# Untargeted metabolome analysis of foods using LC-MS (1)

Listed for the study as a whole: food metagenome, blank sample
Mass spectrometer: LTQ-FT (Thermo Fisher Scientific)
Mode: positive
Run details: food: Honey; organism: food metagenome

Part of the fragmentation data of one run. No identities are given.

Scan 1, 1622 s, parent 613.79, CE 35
strong [>30%]: [595.267]
medium [10-30%]: [596.195; 583.072; 554.375; 493.348; 490.943]
weak [<10%]: [577.298; 550.460; 538.822; 523.335; 502.898; 487.060; 471.307; 429.958]

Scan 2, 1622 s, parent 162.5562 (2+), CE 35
strong [>30%]: [144.868; 116.977]
medium [10-30%]: [134.928]
weak [<10%]: [148.284; 146.098; 126.952; 114.955; 106.961; 103.044; 97.063; 84.819]

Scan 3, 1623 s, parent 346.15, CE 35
strong [>30%]: [327.974; 263.131; 262.110; 165.996]
weak [<10%]: [329.092; 301.177; 287.061; 245.230; 213.788; 207.938; 187.118; 182.223; 144.980; 120.072]

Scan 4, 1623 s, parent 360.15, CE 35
strong [>30%]: [342.191; 324.845]
medium [10-30%]: [332.236]
weak [<10%]: [351.124; 343.025; 323.056; 322.061; 307.133; 288.991; 270.262; 213.091; 195.050; 163.010; 144.875]

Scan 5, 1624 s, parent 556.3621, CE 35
strong [>30%]: [538.078; 424.363]
medium [10-30%]: [520.213; 472.415; 465.781; 444.691; 395.287; 394.155; 376.218]
weak [<10%]: [539.481; 536.360; 528.719; 391.339; 286.068]

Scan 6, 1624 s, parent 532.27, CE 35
strong [>30%]: [514.302; 348.959]
medium [10-30%]: [513.674; 496.478; 473.304; 468.324; 442.821; 400.215; 340.375; 331.184; 204.864; 169.101]
weak [<10%]: [409.083; 405.857]

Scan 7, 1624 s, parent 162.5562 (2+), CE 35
strong [>30%]: [144.903; 116.923]
medium [10-30%]: [134.908; 126.962]
weak [<10%]: [114.943; 107.035; 106.343; 102.903; 98.917; 96.950; 91.023; 88.879; 84.774; 80.750]

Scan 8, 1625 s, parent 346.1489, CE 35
strong [>30%]: [328.154; 263.130; 262.118; 166.055]
medium [10-30%]: [337.353; 244.069; 213.011]
weak [<10%]: [329.235; 310.127; 302.141; 286.045; 281.693; 272.030; 120.145]

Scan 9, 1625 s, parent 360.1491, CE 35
strong [>30%]: [324.880]
medium [10-30%]: [342.050]
weak [<10%]: [351.434; 350.731; 342.939; 332.333; 288.970; 288.268; 280.018; 258.840; 195.128; 179.847; 162.887; 144.896]

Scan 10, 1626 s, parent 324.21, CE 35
strong [>30%]: [306.146; 268.248]
weak [<10%]: [307.272; 288.897; 288.107; 269.867; 233.967; 212.188]

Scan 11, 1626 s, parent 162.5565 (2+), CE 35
strong [>30%]: [144.938; 116.975]
medium [10-30%]: [134.845; 114.933]
weak [<10%]: [146.147; 142.569; 126.941; 121.931; 106.981; 102.744; 98.921; 96.925; 88.931; 84.910]

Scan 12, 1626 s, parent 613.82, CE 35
strong [>30%]: [596.479; 595.373; 587.600; 502.821; 484.260]
medium [10-30%]: [577.499; 467.293; 452.390; 451.153; 434.033; 433.266; 362.266; 352.373]
weak [<10%]: [523.415]
